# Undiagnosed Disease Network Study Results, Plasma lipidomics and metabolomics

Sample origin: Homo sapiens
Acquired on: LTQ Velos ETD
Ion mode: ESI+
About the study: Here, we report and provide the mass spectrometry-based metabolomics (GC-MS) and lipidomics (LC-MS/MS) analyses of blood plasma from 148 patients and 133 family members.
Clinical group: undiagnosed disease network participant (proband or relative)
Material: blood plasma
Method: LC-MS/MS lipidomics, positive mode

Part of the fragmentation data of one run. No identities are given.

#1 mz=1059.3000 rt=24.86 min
418.0352 (161), 417.0360 (249), 402.9847 (165), 361.0261 (201), 359.0340 (175), 358.0677 (431), 357.0682 (697), 356.0714 (513), 355.0703 (507), 344.0164 (277), 343.0162 (597), 342.0186 (391), 341.0182 (409), 301.0595 (305), 300.0626 (230), 299.0620 (384), 287.0073 (206), 285.0100 (204), 284.0487 (230), 283.0488 (600), 282.0517 (534), 281.0512 (803), 268.9967 (211), 267.9993 (160), 266.9994 (288), 239.0949 (196), 227.0396 (200), 226.0430 (171), 225.0434 (393), 223.0813 (474), 222.0852 (455), 221.0848 (999), 207.0327 (309), 151.0420 (231), 149.0450 (755), 147.0659 (488)

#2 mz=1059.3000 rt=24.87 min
1041.8175 (139), 508.0169 (69), 507.0336 (174), 506.0018 (345), 504.9853 (377), 504.0486 (198), 503.0582 (126), 432.9346 (158), 431.9716 (352), 430.9826 (453), 430.0118 (264), 429.0078 (249), 416.9174 (97), 359.9511 (111), 358.9414 (305), 357.9484 (589), 356.9645 (999), 355.9964 (765), 354.9750 (731), 344.8872 (63), 343.9297 (103), 342.9003 (221), 341.9498 (146), 341.0046 (140), 326.8759 (88), 284.8804 (110), 284.0216 (186), 282.9427 (495), 281.9479 (354), 280.9224 (490), 270.8722 (75), 269.8621 (87), 268.9149 (222), 267.9128 (117), 266.9048 (195), 250.8826 (94)

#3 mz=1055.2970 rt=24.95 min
429.0903 (101), 417.0334 (115), 416.0356 (134), 415.0357 (277), 402.9771 (64), 400.9853 (165), 361.0269 (94), 360.0288 (85), 359.0287 (299), 357.0675 (319), 356.0717 (394), 355.0704 (887), 346.9746 (62), 344.9740 (113), 343.0165 (260), 342.0188 (295), 341.0179 (754), 326.9655 (102), 301.0604 (121), 300.0636 (99), 299.0615 (410), 286.0087 (68), 285.0101 (298), 283.0484 (284), 282.0511 (321), 281.0511 (999), 266.9992 (386), 239.0954 (198), 226.0443 (81), 225.0434 (432), 223.0815 (111), 222.0856 (236), 221.0848 (955), 207.0332 (377), 149.0452 (724), 147.0658 (463)

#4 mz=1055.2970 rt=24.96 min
797.7200 (43), 624.5601 (46), 476.0003 (42), 430.0911 (66), 429.0907 (57), 416.0376 (180), 415.0370 (306), 401.9856 (101), 400.9871 (218), 360.0299 (105), 359.0291 (279), 356.0716 (403), 355.0705 (909), 345.9775 (67), 344.9782 (94), 342.0190 (358), 341.0181 (685), 327.9677 (100), 326.9662 (165), 300.0620 (132), 299.0620 (457), 286.0096 (97), 285.0098 (257), 282.0517 (311), 281.0515 (999), 267.9991 (79), 266.9995 (240), 240.0943 (49), 239.0950 (197), 226.0439 (49), 225.0434 (319), 222.0852 (158), 221.0847 (990), 207.0329 (281), 149.0451 (604), 147.0659 (331)

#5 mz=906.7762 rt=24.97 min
184.0736 (999)

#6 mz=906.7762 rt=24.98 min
888.7270 (440), 887.7756 (135), 871.6429 (999), 855.6755 (567), 853.6568 (307), 788.6879 (46), 771.5667 (139), 650.4944 (67), 649.4847 (122), 625.4376 (58), 624.4810 (122), 623.4927 (241), 615.4280 (550), 605.6102 (46), 599.4747 (70), 597.3462 (53), 589.4490 (274), 577.5023 (249), 575.4688 (79), 533.3817 (84), 507.3593 (122), 493.2728 (41), 429.0031 (209), 355.0189 (116), 340.9046 (59)

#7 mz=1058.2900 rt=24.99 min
417.0357 (244), 416.0381 (136), 415.0365 (197), 361.0266 (140), 360.0286 (156), 359.0308 (219), 358.0691 (230), 357.0687 (623), 356.0711 (449), 355.0708 (664), 344.0172 (119), 343.0160 (522), 342.0183 (318), 341.0184 (494), 301.0587 (206), 300.0635 (207), 299.0623 (398), 286.0084 (118), 285.0101 (245), 283.0488 (460), 282.0520 (469), 281.0513 (912), 268.9964 (150), 266.9995 (259), 239.0949 (207), 227.0400 (146), 226.0432 (121), 225.0435 (442), 223.0812 (346), 222.0854 (328), 221.0848 (999), 207.0323 (351), 151.0423 (177), 150.0442 (120), 149.0451 (757), 147.0659 (464)

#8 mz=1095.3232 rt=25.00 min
1082.2754 (252), 1078.1686 (131), 1076.4861 (999), 1075.6898 (444), 1074.6740 (374), 1067.5806 (259), 1063.8845 (339), 1063.0962 (253), 1060.9623 (362), 1059.6855 (601), 1058.4197 (319), 1050.3965 (227), 1049.3384 (142), 1047.4020 (541), 1036.9872 (303), 1035.9449 (422), 996.2098 (299), 962.4188 (466), 950.7957 (68), 786.3093 (163), 741.5592 (389), 719.7634 (373), 709.2919 (187), 650.8201 (221), 531.3875 (443), 519.1619 (569), 518.3627 (386), 486.1770 (186)

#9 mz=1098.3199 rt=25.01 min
1089.3009 (324), 1083.5134 (298), 1080.8464 (660), 1077.7673 (356), 1076.8447 (265), 1074.1716 (437), 1070.8278 (924), 1061.8755 (124), 1055.5636 (670), 1054.5237 (520), 1046.3207 (261), 1022.8520 (534), 1011.7767 (631), 1011.0991 (344), 946.7948 (999), 937.5992 (572), 922.8429 (742), 857.6046 (596), 797.6378 (139), 539.3632 (192), 371.1678 (564)

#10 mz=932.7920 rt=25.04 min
914.6387 (400), 913.5918 (56), 897.5984 (999), 881.6314 (447), 879.6192 (299), 797.6061 (118), 649.4549 (45), 641.4827 (47), 615.3674 (479), 603.4409 (192), 601.5024 (46), 597.4333 (40), 575.3597 (50), 533.4054 (75), 493.2471 (69)

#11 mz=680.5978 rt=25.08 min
663.5076 (52), 662.5500 (779), 580.4465 (754), 369.3141 (999), 312.2328 (90)

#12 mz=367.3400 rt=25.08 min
311.3700 (274), 301.2715 (192), 297.2280 (190), 287.2910 (169), 285.2646 (161), 283.3455 (196), 273.2751 (291), 271.2162 (195), 269.2238 (144), 261.2230 (130), 259.2635 (205), 257.2094 (141), 255.1908 (503), 247.2338 (261), 241.2766 (762), 233.2680 (230), 227.2104 (347), 219.1779 (573), 215.1990 (185), 213.2478 (256), 201.2096 (253), 199.1185 (214), 187.1925 (336), 185.1582 (174), 175.0883 (152), 173.0969 (417), 161.1224 (306), 159.0614 (999), 149.0801 (129), 147.0216 (736), 145.0357 (905), 133.0501 (562), 131.0345 (201), 119.0070 (124), 111.0518 (181), 105.0512 (165)

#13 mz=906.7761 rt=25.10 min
577.5217 (86), 355.0675 (49), 341.0183 (50), 221.0824 (40), 184.0735 (999), 125.0001 (45)

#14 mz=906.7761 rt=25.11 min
888.7245 (482), 887.7430 (57), 871.6553 (999), 855.6859 (405), 853.6650 (359), 771.6182 (57), 747.6484 (41), 731.6824 (45), 650.4778 (43), 649.4119 (67), 623.5414 (42), 615.4513 (696), 597.4855 (50), 589.4537 (340), 577.4995 (406), 507.3910 (41), 493.3655 (49), 467.4003 (44), 429.0340 (42)

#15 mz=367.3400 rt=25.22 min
311.2708 (304), 301.2886 (191), 297.2874 (156), 287.2298 (124), 285.3029 (206), 283.2177 (227), 273.2547 (260), 271.2186 (263), 269.2142 (169), 259.2220 (229), 257.2556 (131), 255.2084 (538), 247.2950 (281), 241.1655 (704), 233.2095 (206), 227.1581 (362), 219.1761 (560), 215.1472 (123), 213.1126 (266), 201.1392 (352), 199.1172 (222), 193.1805 (133), 187.0816 (343), 175.1029 (131), 173.0880 (424), 161.0812 (304), 159.0644 (999), 149.0564 (183), 147.0620 (586), 145.0225 (958), 135.0218 (129), 133.0454 (612), 130.9882 (180), 111.1324 (171), 109.0719 (140), 105.0241 (177)

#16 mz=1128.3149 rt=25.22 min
430.0899 (88), 429.0895 (134), 416.0372 (120), 415.0368 (221), 401.9856 (106), 400.9847 (200), 360.0288 (153), 359.0286 (333), 356.0710 (318), 355.0703 (731), 344.9772 (96), 342.0187 (320), 341.0180 (812), 327.9669 (59), 326.9660 (133), 324.9875 (71), 300.0620 (106), 299.0618 (386), 286.0099 (71), 285.0096 (303), 282.0515 (315), 281.0512 (896), 267.9994 (59), 266.9993 (302), 239.0952 (195), 226.0432 (96), 225.0432 (440), 222.0847 (213), 221.0846 (999), 209.0118 (52), 208.0319 (57), 207.0325 (311), 167.0555 (42), 150.0441 (41), 149.0450 (557), 147.0658 (362)

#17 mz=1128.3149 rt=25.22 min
475.0058 (43), 429.0887 (180), 415.0367 (274), 400.9851 (238), 359.0287 (371), 355.0704 (897), 344.9775 (131), 341.0181 (857), 326.9663 (134), 324.9883 (51), 299.0618 (389), 285.0098 (285), 281.0512 (951), 266.9995 (288), 239.0952 (187), 225.0434 (409), 221.0846 (999), 207.0326 (329), 149.0451 (487), 147.0658 (373)

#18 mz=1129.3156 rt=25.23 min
429.0871 (120), 417.0362 (129), 416.0363 (165), 415.0370 (174), 401.9872 (152), 400.9857 (176), 361.0258 (175), 360.0297 (182), 359.0287 (287), 358.0669 (125), 357.0674 (366), 356.0706 (434), 355.0699 (760), 343.0158 (348), 342.0185 (445), 341.0176 (728), 301.0594 (152), 300.0628 (169), 299.0618 (395), 286.0092 (140), 285.0096 (250), 283.0482 (246), 282.0514 (400), 281.0511 (930), 267.9999 (174), 266.9990 (325), 239.0953 (213), 226.0431 (168), 225.0430 (516), 223.0807 (251), 222.0849 (312), 221.0846 (999), 208.0317 (130), 207.0323 (351), 149.0450 (719), 147.0659 (492)

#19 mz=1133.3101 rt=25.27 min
417.0350 (201), 402.9830 (167), 361.0272 (257), 360.0288 (166), 359.0317 (238), 358.0668 (326), 357.0679 (543), 356.0705 (472), 355.0702 (472), 344.0172 (305), 343.0156 (624), 342.0187 (447), 341.0181 (455), 301.0584 (236), 300.0616 (229), 299.0621 (305), 287.0074 (202), 285.0101 (205), 283.0486 (506), 282.0516 (401), 281.0513 (688), 268.9967 (177), 267.9994 (206), 266.9986 (255), 239.0946 (199), 227.0392 (174), 226.0430 (202), 225.0433 (432), 223.0813 (395), 222.0848 (430), 221.0844 (999), 209.0274 (164), 207.0327 (329), 151.0413 (176), 149.0449 (728), 147.0658 (455)

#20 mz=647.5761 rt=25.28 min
629.4642 (492), 563.4019 (213), 549.3698 (230), 535.3640 (378), 521.4409 (300), 493.3407 (167), 491.3605 (162), 477.3440 (336), 467.4167 (152), 463.4082 (322), 453.2499 (353), 441.2620 (208), 439.2995 (853), 427.2504 (332), 425.2791 (301), 413.2601 (361), 399.2612 (315), 387.2535 (327), 385.2429 (575), 373.3103 (252), 371.2211 (614), 369.2557 (399), 367.2259 (562), 359.2231 (999), 355.2347 (149), 353.2385 (254), 345.2058 (289), 341.2299 (368), 333.2018 (170), 331.1882 (205), 327.2267 (205), 319.1957 (324), 317.1767 (139), 313.2494 (213), 301.1884 (216), 279.1596 (873)

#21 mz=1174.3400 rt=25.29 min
1160.5277 (130), 1157.7461 (172), 1157.0022 (593), 1155.9487 (283), 1152.5294 (50), 1149.2666 (221), 1148.6146 (95), 1147.4026 (152), 1145.1494 (346), 1143.7157 (268), 1140.2377 (108), 1138.2899 (999), 1133.6467 (301), 1131.5909 (547), 1130.3832 (170), 1128.8207 (849), 1124.5775 (87), 1121.5479 (109), 1118.6455 (529), 1117.9332 (198), 1116.7010 (101), 1114.0973 (207), 1099.9991 (169), 1085.9050 (327), 1081.8677 (241), 1003.0312 (78), 974.9584 (170), 959.8946 (165), 951.9079 (424), 892.3877 (79), 878.2121 (68), 802.7662 (190), 742.9274 (161), 687.7491 (88), 437.4046 (162)

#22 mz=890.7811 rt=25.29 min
873.6306 (175), 872.8589 (68), 855.7510 (999), 599.5098 (51), 595.5052 (115)

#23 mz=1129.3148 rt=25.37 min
431.0849 (66), 430.0902 (81), 429.0891 (103), 417.0378 (74), 415.0370 (207), 401.9857 (76), 400.9863 (152), 361.0279 (100), 360.0289 (84), 359.0284 (291), 357.0688 (182), 356.0707 (312), 355.0701 (681), 343.0151 (213), 342.0186 (318), 341.0183 (719), 326.9651 (133), 301.0587 (75), 300.0623 (96), 299.0621 (306), 285.0097 (257), 283.0476 (157), 282.0515 (218), 281.0512 (870), 268.0010 (69), 266.9993 (315), 239.0953 (231), 226.0430 (71), 225.0430 (442), 223.0815 (115), 222.0852 (166), 221.0845 (999), 209.0119 (73), 207.0327 (310), 149.0449 (567), 147.0660 (369)

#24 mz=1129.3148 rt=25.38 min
1079.4647 (54), 658.6058 (50), 640.2508 (50), 544.1302 (52), 493.7744 (50), 440.2380 (51), 429.0879 (121), 416.0349 (63), 415.0384 (206), 401.9876 (111), 400.9859 (187), 360.0272 (109), 359.0286 (319), 356.0707 (292), 355.0705 (772), 344.9767 (110), 342.0193 (310), 341.0181 (761), 326.9650 (97), 324.9881 (59), 300.0619 (127), 299.0620 (388), 295.0954 (55), 285.0099 (267), 282.0519 (222), 281.0510 (841), 267.9988 (69), 266.9995 (245), 239.0947 (178), 225.0430 (468), 222.0851 (188), 221.0847 (999), 207.0324 (289), 149.0448 (464), 147.0659 (321), 136.8405 (49)

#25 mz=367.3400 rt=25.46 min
311.2352 (250), 301.2492 (180), 297.2241 (142), 287.2062 (220), 285.2333 (223), 283.2821 (243), 273.2563 (264), 271.1394 (164), 269.2143 (190), 259.1713 (194), 257.2291 (169), 255.1302 (634), 247.1927 (259), 241.1284 (702), 233.2091 (229), 227.1305 (380), 219.1398 (632), 213.0950 (274), 201.1896 (254), 199.1731 (192), 193.1384 (133), 187.0549 (329), 185.1066 (124), 175.0783 (138), 173.0745 (359), 160.9776 (274), 159.0394 (999), 149.0999 (178), 147.0402 (565), 145.1138 (882), 133.0099 (641), 130.9916 (142), 119.0096 (119), 111.1036 (124), 105.0165 (137), 97.0719 (146)

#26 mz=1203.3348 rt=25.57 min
1173.9010 (64), 705.1625 (59), 600.7573 (57), 542.7624 (55), 429.0868 (173), 416.0382 (129), 415.0358 (275), 401.9866 (66), 400.9846 (153), 378.7673 (58), 360.0285 (124), 359.0275 (330), 356.0694 (291), 355.0699 (680), 344.9705 (78), 342.0187 (357), 341.0183 (866), 338.4150 (62), 326.9658 (171), 324.9854 (87), 299.0622 (540), 286.0091 (79), 285.0095 (280), 282.0505 (243), 281.0507 (999), 266.9991 (311), 239.0960 (154), 226.0438 (106), 225.0435 (428), 222.0852 (131), 221.0844 (931), 209.0098 (71), 207.0323 (345), 167.0536 (95), 149.0451 (571), 147.0657 (340)

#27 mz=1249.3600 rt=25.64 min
1238.4413 (253), 1237.5059 (310), 1232.2079 (999), 1231.2008 (977), 1230.1023 (229), 1227.6666 (211), 1224.3647 (376), 1215.8069 (232), 1206.9895 (273), 1201.5596 (381), 1196.6335 (388), 1194.5293 (973), 1176.0157 (385), 1163.8586 (800), 1160.6162 (271), 1159.6538 (664), 1158.8823 (423), 1119.0214 (749), 1089.1841 (369), 1038.8464 (496), 970.3536 (739), 966.5764 (405), 945.5209 (212), 928.8709 (836), 900.7080 (244), 839.7419 (311), 817.4985 (251), 757.9113 (239), 731.1146 (684), 645.3445 (606), 565.4299 (376), 463.1302 (391), 430.2284 (513), 399.3320 (310), 356.2757 (336), 303.2281 (339)

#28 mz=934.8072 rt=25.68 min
917.7490 (82), 916.7075 (542), 915.7729 (126), 899.6351 (999), 885.7396 (43), 883.6987 (394), 881.7159 (316), 817.7079 (67), 775.5121 (48), 757.6058 (47), 678.4823 (145), 677.4624 (220), 653.5253 (47), 652.4456 (155), 651.4367 (314), 650.4185 (53), 649.5581 (84), 643.5518 (64), 617.4089 (372), 615.3987 (501), 605.4742 (398), 604.4821 (75), 603.4380 (190), 601.5414 (41), 599.5185 (54), 591.4279 (42), 578.4875 (93), 577.4474 (213), 535.2543 (50), 533.3961 (63), 495.2876 (85), 493.3546 (95), 395.2191 (46), 341.2224 (41), 339.1749 (86), 313.1052 (65)

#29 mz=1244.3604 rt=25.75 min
1236.6190 (172), 1234.4136 (95), 1227.8729 (676), 1223.2327 (999), 1215.5868 (383), 1202.7957 (415), 1194.8079 (366), 1193.7845 (215), 1192.2444 (359), 1189.8375 (135), 1188.2568 (220), 1185.0503 (289), 1183.6478 (490), 996.6594 (188), 974.9335 (673), 962.6523 (608), 925.3694 (211), 897.7153 (424), 834.5477 (444), 670.2532 (250), 657.6805 (224), 409.3480 (112)

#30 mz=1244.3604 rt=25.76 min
1242.4757 (81), 1232.4843 (227), 1231.3776 (320), 1227.1145 (311), 1226.0505 (536), 1223.0604 (220), 1222.3715 (48), 1211.4065 (164), 1202.4824 (119), 1201.3191 (999), 1197.0759 (127), 1188.4039 (149), 1157.9652 (83), 1130.2179 (67), 1109.8351 (193), 1065.1274 (77), 1029.8575 (57), 908.7877 (50), 757.7776 (65), 711.7202 (88)

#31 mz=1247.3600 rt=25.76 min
1233.4734 (724), 1231.3840 (398), 1229.1633 (999), 1222.3752 (689), 1219.3220 (142), 1217.3812 (293), 1213.4575 (168), 1212.4022 (354), 1211.0984 (404), 1208.6917 (774), 1202.0725 (148), 1196.4012 (312), 1193.0530 (350), 1191.6334 (207), 1190.7323 (291), 1186.1970 (567), 1185.1132 (859), 1160.2234 (338), 1158.7172 (241), 1100.0463 (576), 1038.8264 (158), 1024.7891 (836), 1002.7156 (602), 978.7885 (238), 977.8138 (764), 961.6329 (220), 955.9000 (275), 937.7244 (745), 913.0276 (181), 899.7224 (369), 898.9866 (443), 797.6528 (241), 775.7627 (295), 614.5278 (251), 564.7036 (204), 361.1788 (164)

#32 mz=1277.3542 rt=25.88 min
1268.5239 (65), 1160.1106 (66), 1005.5638 (63), 719.8981 (75), 498.9595 (63), 477.3268 (72), 429.0857 (86), 415.0353 (202), 400.9885 (161), 360.0249 (92), 359.0279 (269), 357.0689 (127), 356.0724 (199), 355.0706 (532), 344.9792 (71), 343.0170 (130), 342.0201 (136), 341.0177 (534), 326.9672 (104), 300.0635 (93), 299.0618 (386), 285.0104 (235), 283.0484 (114), 282.0526 (249), 281.0515 (999), 266.9999 (282), 265.0216 (71), 240.0313 (70), 239.0941 (124), 225.0436 (460), 221.0847 (807), 209.0140 (63), 207.0323 (321), 149.0448 (396), 147.0658 (398), 102.9631 (71)

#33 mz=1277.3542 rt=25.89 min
1121.4784 (54), 899.7115 (60), 856.9976 (56), 722.4641 (58), 560.3305 (49), 475.0037 (65), 430.0910 (55), 416.0373 (135), 415.0373 (138), 400.9832 (142), 359.0286 (306), 356.0713 (225), 355.0702 (654), 342.0185 (258), 341.0177 (686), 327.9640 (61), 326.9654 (140), 324.9856 (106), 300.0645 (75), 299.0618 (309), 285.0098 (291), 282.0514 (233), 281.0510 (999), 267.9990 (126), 266.9994 (275), 265.0190 (91), 239.0959 (142), 226.0445 (103), 225.0431 (487), 222.0856 (137), 221.0845 (926), 209.0125 (70), 208.0303 (59), 207.0322 (299), 149.0450 (603), 147.0659 (312)

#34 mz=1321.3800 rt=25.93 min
1310.1721 (163), 1308.6013 (328), 1304.3483 (598), 1302.3263 (593), 1300.8046 (361), 1296.4893 (300), 1295.2827 (672), 1287.1957 (479), 1285.1155 (303), 1278.6676 (571), 1268.7422 (327), 1266.3629 (221), 1261.0399 (413), 1235.9797 (355), 1136.9678 (348), 1120.8933 (111), 1058.0525 (675), 1030.0278 (160), 1026.9830 (371), 1003.6809 (369), 894.0227 (608), 742.8311 (251), 655.0164 (999), 280.9169 (355)

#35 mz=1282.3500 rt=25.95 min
1265.3030 (90), 1247.2970 (93), 507.0624 (244), 506.1021 (273), 505.1411 (490), 504.0247 (264), 503.1108 (165), 434.0207 (170), 433.1024 (254), 432.0399 (326), 431.1439 (750), 430.1877 (492), 428.9889 (538), 418.0739 (105), 416.9940 (111), 359.0288 (242), 358.0245 (446), 357.0539 (999), 356.0601 (583), 355.0382 (749), 345.0474 (122), 344.0343 (169), 343.0223 (417), 342.0106 (233), 341.0008 (361), 328.9916 (92), 328.0396 (146), 326.9680 (124), 325.9911 (118), 324.9016 (122), 285.0914 (88), 284.1620 (98), 283.0937 (359), 282.0868 (306), 281.0148 (351), 266.9616 (165)

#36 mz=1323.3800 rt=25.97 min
1305.1160 (808), 1303.9572 (174), 1299.4807 (171), 1290.8125 (309), 1287.9775 (442), 1287.0065 (260), 1272.9839 (191), 1270.4628 (148), 1266.3413 (467), 1265.0093 (326), 1263.8196 (383), 1262.7457 (439), 1261.5059 (999), 1248.9712 (150), 1239.0554 (507), 1226.7953 (168), 1190.0503 (327), 1180.2053 (347), 1179.0214 (219), 1176.0046 (375), 1151.0061 (222), 1138.0316 (266), 1044.5469 (305), 1020.3320 (223), 995.4499 (457), 988.6899 (839), 983.0365 (221), 912.1875 (172), 790.9216 (276), 770.6435 (343), 758.4434 (397), 687.5929 (169), 489.3826 (491), 429.0062 (196), 354.9987 (358), 341.8190 (173)

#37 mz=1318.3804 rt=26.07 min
1308.4119 (414), 1306.0713 (111), 1302.0648 (959), 1301.1908 (500), 1300.0935 (591), 1295.5688 (740), 1288.4657 (715), 1287.1105 (186), 1282.6243 (133), 1281.3855 (549), 1277.3865 (192), 1269.8047 (330), 1265.9750 (326), 1264.1401 (702), 1261.2714 (93), 1259.3916 (228), 1258.6298 (999), 1251.4955 (407), 1245.7087 (567), 1202.1401 (309), 1201.3478 (175), 1181.4385 (999), 1173.9750 (385), 1102.2695 (519), 1070.8066 (332), 908.8129 (289), 826.9917 (252), 811.6260 (186), 671.7213 (486), 446.1100 (180), 433.1194 (165)

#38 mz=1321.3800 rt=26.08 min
1306.7799 (220), 1304.0754 (344), 1303.2251 (999), 1291.3572 (771), 1290.3583 (116), 1288.1324 (194), 1285.1759 (642), 1282.6331 (392), 1278.3522 (418), 1276.0422 (258), 1269.3484 (478), 1265.4198 (170), 1263.9126 (386), 1262.9456 (264), 1262.1600 (147), 1259.1517 (299), 1257.8424 (163), 1257.0529 (153), 1247.1018 (140), 1234.0167 (129), 1228.8739 (161), 1225.9723 (365), 1207.0414 (330), 1160.8928 (318), 1158.8945 (335), 1092.4047 (141), 1006.9692 (397), 1002.9613 (259), 1000.8374 (200), 984.6063 (150), 953.5366 (217), 938.7455 (290), 927.1783 (175), 903.6874 (294), 789.6287 (204), 660.5692 (437)

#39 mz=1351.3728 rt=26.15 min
416.0394 (78), 415.0372 (156), 402.9841 (63), 401.9847 (113), 400.9844 (193), 361.0286 (65), 360.0282 (86), 359.0293 (254), 357.0676 (129), 356.0708 (237), 355.0703 (647), 344.9773 (110), 343.0182 (139), 342.0177 (253), 341.0181 (722), 326.9657 (138), 324.9874 (97), 300.0638 (86), 299.0618 (403), 286.0087 (91), 285.0096 (329), 283.0483 (137), 282.0513 (282), 281.0513 (999), 268.0022 (92), 266.9996 (376), 265.0194 (84), 239.0951 (219), 225.0431 (555), 223.0802 (103), 222.0839 (129), 221.0847 (984), 209.0110 (85), 207.0327 (442), 149.0450 (583), 147.0659 (397)

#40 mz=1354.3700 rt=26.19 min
415.0334 (91), 401.9859 (142), 400.9842 (106), 361.0272 (114), 360.0303 (139), 359.0296 (261), 357.0663 (266), 356.0723 (200), 355.0705 (328), 344.0154 (87), 343.0158 (277), 342.0184 (226), 341.0178 (565), 326.9642 (115), 301.0595 (134), 300.0599 (86), 299.0626 (400), 286.0090 (106), 285.0094 (253), 283.0486 (311), 282.0522 (326), 281.0510 (716), 268.9974 (93), 268.0009 (80), 266.9990 (211), 265.0198 (86), 239.0950 (143), 227.0397 (114), 226.0455 (127), 225.0435 (484), 223.0822 (227), 222.0856 (244), 221.0847 (999), 207.0331 (418), 149.0452 (585), 147.0658 (402)
